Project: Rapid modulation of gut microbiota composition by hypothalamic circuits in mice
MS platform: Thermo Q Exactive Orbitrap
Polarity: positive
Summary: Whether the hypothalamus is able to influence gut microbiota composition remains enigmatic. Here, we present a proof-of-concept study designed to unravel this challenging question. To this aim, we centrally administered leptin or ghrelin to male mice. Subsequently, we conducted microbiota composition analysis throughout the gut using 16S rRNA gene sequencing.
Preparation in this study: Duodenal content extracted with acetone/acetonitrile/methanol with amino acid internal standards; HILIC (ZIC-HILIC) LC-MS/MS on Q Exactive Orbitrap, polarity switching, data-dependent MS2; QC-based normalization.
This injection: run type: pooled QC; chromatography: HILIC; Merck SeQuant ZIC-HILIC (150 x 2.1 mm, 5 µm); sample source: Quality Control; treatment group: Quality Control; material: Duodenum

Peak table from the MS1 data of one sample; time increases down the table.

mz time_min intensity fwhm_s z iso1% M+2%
533.359 5.39 1.5e5 32 - - -
462.266 5.39 1.0e5 32 - - -
85.026 5.39 6.9e4 19 - - -
106.084 5.39 6.0e4 13 - - -
192.138 5.39 4.3e4 16 - - -
176.114 5.39 3.0e4 91 - - -
224.185 5.39 2.3e4 42 - - -
184.133 5.39 2.0e4 36 - - -
83.040 5.45 2.6e5 29 - - -
410.289 5.45 1.6e5 13 1 23 -
156.059 5.45 7.6e4 19 - - -
420.310 5.45 6.8e4 19 - - -
384.312 5.45 6.7e4 19 - - -
100.084 5.45 6.6e4 16 - - -
92.003 5.45 6.3e4 23 - - -
95.063 5.45 4.8e4 82 - - -
410.327 5.45 2.3e4 19 - - -
202.180 5.45 2.1e4 19 - - -
358.269 5.45 2.1e4 16 - - -
345.130 5.45 2.0e4 13 - - -
200.164 5.50 9.3e5 16 1 14 -
394.295 5.50 5.2e5 23 1 24 -
240.196 5.50 4.1e5 13 1 14 -
170.117 5.50 3.6e5 13 - - -
180.102 5.50 3.4e5 13 - - -
146.154 5.50 1.1e5 13 - - -
120.081 5.50 9.1e4 52 - - -
128.143 5.50 5.8e4 36 - - -
236.164 5.50 5.7e4 13 - - -
480.277 5.56 9.1e5 29 1 31 5
498.288 5.56 7.0e5 32 1 28 5
386.326 5.56 5.6e5 23 1 25 -
159.124 5.56 1.2e5 16 - - -
84.044 5.56 8.9e4 13 - - -
133.330 5.56 7.2e4 29 - - -
226.180 5.56 6.5e4 16 - - -
224.128 5.56 5.2e4 23 - - -
126.021 5.56 4.0e4 26 - - -
200.128 5.56 2.4e4 42 - - -
79.029 5.61 3.8e5 26 - - -
154.123 5.61 2.9e5 13 - - -
536.325 5.61 2.5e5 29 1 21 -
204.113 5.61 4.6e4 20 - - -
463.269 5.61 2.6e4 29 - - -
133.580 5.61 2.1e4 19 - - -
245.186 5.66 2.0e5 16 - - -
162.103 5.66 1.2e5 16 - - -
575.372 5.66 3.7e4 13 - - -
357.213 5.66 2.2e4 29 - - -
498.324 5.72 4.7e5 16 1 26 -
470.347 5.72 1.7e5 16 1 27 -
190.050 5.72 1.4e5 16 - - -
392.279 5.72 1.0e5 26 - - -
271.092 5.72 8.1e4 13 - - -
392.254 5.72 4.3e4 13 - - -
515.351 5.72 4.0e4 13 - - -
183.151 5.72 2.5e4 23 - - -
147.115 5.72 2.2e4 16 - - -
150.091 5.77 3.9e5 23 - - -
96.064 5.77 3.9e5 13 - - -
492.186 5.77 3.6e5 13 1 24 -
519.310 5.77 2.6e5 13 1 34 -
356.279 5.77 2.1e5 13 1 22 -
83.056 5.77 1.9e5 32 - - -
410.104 5.77 1.8e5 16 1 17 -
358.295 5.77 1.8e5 13 - - -
66.034 5.77 1.7e5 29 - - -
444.332 5.77 1.2e5 13 - - -
142.123 5.77 1.0e5 16 - - -
593.333 5.77 1.0e5 16 - - -
106.053 5.77 8.6e4 128 - - -
82.053 5.77 7.4e4 29 - - -
196.133 5.77 6.9e4 26 - - -
523.338 5.77 3.6e4 13 - - -
132.011 5.77 2.8e4 19 - - -
182.009 5.77 2.6e4 75 - - -
167.090 5.77 2.5e4 114 - - -
377.324 5.77 2.2e4 23 - - -
366.264 5.83 1.1e5 19 1 25 -
139.112 5.83 8.2e4 16 - - -
277.158 5.83 8.1e4 23 - - -
442.316 5.83 7.6e4 13 - - -
517.283 5.83 3.6e4 13 - - -
460.249 5.83 2.6e4 13 - - -
133.076 5.83 2.5e4 13 - - -
342.264 5.88 4.5e5 19 1 26 -
548.336 5.88 4.5e5 16 1 25 -
496.272 5.88 3.4e5 16 1 34 -
534.309 5.88 2.2e5 13 - - -
264.159 5.88 9.1e4 23 - - -
132.826 5.88 7.0e4 16 - - -
478.262 5.88 5.4e4 16 - - -
251.069 5.88 4.6e4 19 - - -
84.057 5.93 7.0e5 26 - - -
258.206 5.93 3.3e5 13 - - -
67.042 5.93 3.2e5 55 - - -
382.258 5.93 1.2e5 13 - - -
438.321 5.93 8.9e4 19 1 33 -
187.098 5.93 6.7e4 13 - - -
95.064 5.93 5.4e4 45 - - -
536.265 5.93 5.2e4 19 - - -
661.317 5.93 4.1e4 19 - - -
184.161 5.93 3.9e4 26 - - -
609.228 5.93 2.9e4 16 - - -
81.050 5.93 2.7e4 26 - - -
98.071 5.93 2.1e4 23 - - -
108.068 5.99 5.6e5 36 - - -
529.294 5.99 4.8e5 13 1 31 -
79.029 5.99 4.5e5 46 - - -
414.285 5.99 1.6e5 13 - - -
228.159 5.99 1.6e5 19 - - -
654.382 5.99 1.1e5 16 - - -
416.300 5.99 9.0e4 13 - - -
206.048 5.99 8.4e4 26 - - -
168.138 5.99 6.6e4 23 - - -
771.380 5.99 6.4e4 19 1 50 -
512.267 5.99 5.7e4 13 - - -
174.112 5.99 5.0e4 19 - - -
690.505 5.99 4.7e4 32 1 38 -
210.055 5.99 4.5e4 19 - - -
128.082 5.99 4.2e4 23 - - -
564.358 5.99 2.8e4 32 - - -
214.144 5.99 2.6e4 39 - - -
277.201 5.99 2.4e4 36 - - -
186.981 5.99 2.1e4 42 - - -
299.232 5.99 2.1e4 19 - - -
123.055 6.04 6.3e5 45 - - -
88.039 6.04 5.6e5 39 - - -
118.086 6.04 5.3e5 32 - - -
182.985 6.04 4.5e5 26 1 6 15
190.097 6.04 3.0e5 16 - - -
408.311 6.04 2.2e5 13 - - -
141.113 6.04 1.8e5 13 - - -
66.034 6.04 1.6e5 59 - - -
160.097 6.04 1.6e5 19 - - -
64.016 6.04 1.4e5 78 - - -
340.248 6.04 1.2e5 16 - - -
145.097 6.04 7.4e4 13 - - -
328.248 6.04 7.1e4 16 - - -
92.002 6.04 6.0e4 52 - - -
718.536 6.04 5.6e4 23 1 45 -
139.050 6.04 5.2e4 32 - - -
414.321 6.04 4.9e4 19 - - -
69.045 6.04 4.6e4 29 - - -
182.081 6.04 3.9e4 26 - - -
110.522 6.04 3.6e4 26 - - -
181.988 6.04 3.6e4 23 - - -
83.072 6.04 3.5e4 23 - - -
517.330 6.04 3.5e4 23 - - -
138.995 6.04 3.2e4 32 - - -
115.075 6.04 3.1e4 26 - - -
192.069 6.04 3.0e4 36 - - -
226.012 6.04 2.8e4 32 - - -
132.077 6.04 2.7e4 59 - - -
180.990 6.04 2.5e4 49 - - -
178.061 6.04 2.3e4 33 - - -
196.126 6.04 2.2e4 68 - - -
140.107 6.04 2.1e4 36 - - -
154.045 6.04 2.1e4 23 - - -
169.097 6.04 2.0e4 55 - - -
316.248 6.10 8.8e5 13 1 17 -
84.057 6.10 6.6e5 23 - - -
412.305 6.10 1.7e5 13 - - -
373.207 6.10 6.0e4 16 - - -
547.305 6.10 5.6e4 13 - - -
329.182 6.10 3.9e4 13 - - -
141.958 6.10 2.4e4 49 - - -
89.071 6.10 2.4e4 36 - - -
145.979 6.10 2.3e4 49 - - -
314.232 6.15 9.2e5 13 1 17 -
82.048 6.15 7.0e5 29 - - -
174.149 6.15 4.6e5 16 1 9 -
156.138 6.15 3.5e5 16 1 12 -
130.109 6.15 1.8e5 81 - - -
300.289 6.15 1.3e5 19 - - -
550.352 6.15 9.7e4 23 1 30 -
312.217 6.15 7.8e4 16 - - -
440.337 6.15 7.6e4 23 - - -
538.281 6.15 7.3e4 20 - - -
391.197 6.15 6.1e4 13 - - -
130.123 6.15 3.1e4 43 - - -
97.063 6.15 2.7e4 114 - - -
96.044 6.15 2.7e4 13 - - -
115.050 6.15 2.5e4 65 - - -
138.066 6.15 2.4e4 32 - - -
112.076 6.15 2.3e4 36 - - -
227.175 6.15 2.1e4 49 - - -
386.290 6.20 4.6e5 13 1 23 -
113.107 6.20 3.1e5 10 - - -
410.290 6.20 1.3e5 13 - - -
119.138 6.20 1.2e5 19 - - -
302.232 6.20 9.9e4 13 - - -
647.337 6.20 2.3e4 13 - - -
384.274 6.26 2.9e5 16 1 25 -
761.303 6.26 1.8e5 16 1 42 -
114.128 6.26 1.2e5 23 - - -
81.043 6.26 8.7e4 42 - - -
824.579 6.26 5.5e4 20 - - -
250.144 6.26 5.0e4 13 - - -
89.507 6.26 3.4e4 49 - - -
